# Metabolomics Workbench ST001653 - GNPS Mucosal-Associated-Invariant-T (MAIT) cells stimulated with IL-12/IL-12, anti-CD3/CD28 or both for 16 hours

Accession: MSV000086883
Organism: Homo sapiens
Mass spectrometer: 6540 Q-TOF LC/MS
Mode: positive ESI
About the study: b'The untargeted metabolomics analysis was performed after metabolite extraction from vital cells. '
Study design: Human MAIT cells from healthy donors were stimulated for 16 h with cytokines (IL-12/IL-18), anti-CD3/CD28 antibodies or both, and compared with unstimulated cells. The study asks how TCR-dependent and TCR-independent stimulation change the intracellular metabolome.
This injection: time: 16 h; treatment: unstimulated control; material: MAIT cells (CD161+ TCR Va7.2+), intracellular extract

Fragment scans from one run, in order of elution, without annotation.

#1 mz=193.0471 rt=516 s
62.9907  12 | 67.9432  50 | 74.0369  84 | 111.0121  50 | 120.0802  37
122.9707  100 | 123.0072  6 | 147.0092  87 | 147.0453  11 | 175.9181  54

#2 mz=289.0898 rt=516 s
79.9223  30 | 84.9578  39 | 85.0471  20 | 90.9743  100 | 91.0156  5
112.9871  45 | 127.8646  86 | 140.9160  69 | 161.0248  56 | 162.0264  6
162.1559  19 | 173.9972  55 | 174.0206  10 | 199.0869  18 | 202.0114  83
202.0484  9 | 202.1771  39 | 219.2681  11 | 248.0353  20 | 254.0547  6

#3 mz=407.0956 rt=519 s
80.9461  14 | 119.0697  8 | 143.1685  8 | 144.0091  15 | 150.0176  10
155.0825  27 | 157.1204  32 | 176.0653  19 | 202.1064  48 | 210.1234  9
226.0870  31 | 239.0843  18 | 270.1053  31 | 271.2554  8 | 283.3423  7
300.0000  21 | 303.1400  11 | 304.3409  19 | 312.1938  33 | 318.8219  31
328.1404  19 | 407.0926  100

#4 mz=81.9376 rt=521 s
70.6768  20 | 81.9353  100

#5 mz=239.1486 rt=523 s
74.0299  19 | 81.0683  18 | 84.0792  34 | 84.9581  28 | 84.9828  3
89.0586  100 | 95.9301  3 | 137.8860  24 | 137.9067  6 | 138.9808  50
141.0763  29 | 156.8874  17 | 180.1359  3 | 188.9232  41 | 189.1220  11
198.9262  25 | 221.1292  12 | 221.1612  3

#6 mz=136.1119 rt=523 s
67.0539  76 | 67.0852  9 | 72.9351  11 | 81.9370  28 | 93.0424  13
93.1121  7 | 95.0580  31 | 118.9183  52 | 120.0826  24 | 120.9553  43
121.0871  100 | 121.1415  12 | 136.1101  65

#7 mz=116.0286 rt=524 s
60.0467  12 | 72.0431  100 | 72.0844  7 | 72.9853  55 | 87.0194  56
87.0469  4

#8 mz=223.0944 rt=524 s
84.9592  100 | 84.9924  4 | 96.9376  51 | 96.9599  66 | 97.0064  2
97.9489  14 | 108.0780  12 | 131.0643  4 | 135.9027  36 | 135.9324  2
137.9608  17 | 138.9207  29 | 153.0477  26 | 153.0690  5 | 160.9438  8
163.1209  42 | 166.9784  34

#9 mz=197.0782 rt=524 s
67.0512  27 | 76.9268  54 | 76.9655  7 | 84.0808  21 | 96.9609  56
113.9635  30 | 116.9075  17 | 125.0974  19 | 135.9014  100 | 138.1359  52
139.1055  6 | 147.0767  44 | 149.1750  10 | 190.8486  51

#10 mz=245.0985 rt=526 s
83.8799  1 | 98.0196  4 | 107.0857  17 | 107.1047  3 | 130.8862  17
137.8848  22 | 137.9309  1 | 139.0012  9 | 144.9121  10 | 146.1523  1
158.9030  6 | 172.8583  19 | 172.8991  1 | 188.0698  18 | 188.1044  3
188.1233  2 | 188.9057  11 | 194.9880  7 | 204.8866  23 | 213.1120  7
245.0993  100

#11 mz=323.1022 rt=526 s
84.0432  56 | 84.9577  33 | 100.9876  28 | 109.8702  24 | 136.0610  84
145.0171  65 | 180.1033  36 | 182.0558  31 | 189.0406  100 | 210.9679  60
214.1926  17 | 220.9637  65 | 233.0684  64 | 235.8723  30 | 249.0073  25
266.8830  19 | 277.0933  86 | 277.6923  19 | 278.0821  21 | 280.1650  24
306.1674  41 | 307.1591  35

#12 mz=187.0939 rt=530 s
66.9856  51 | 67.0168  3 | 70.9812  69 | 71.0020  10 | 71.0190  5
84.9572  80 | 84.9964  3 | 85.0268  44 | 85.0543  3 | 96.9277  17
100.9573  100 | 101.9590  31 | 108.8980  46 | 118.9207  15 | 128.0683  69
128.0994  5 | 132.1099  6 | 139.0909  3 | 146.0577  28 | 148.9079  28
180.9082  23
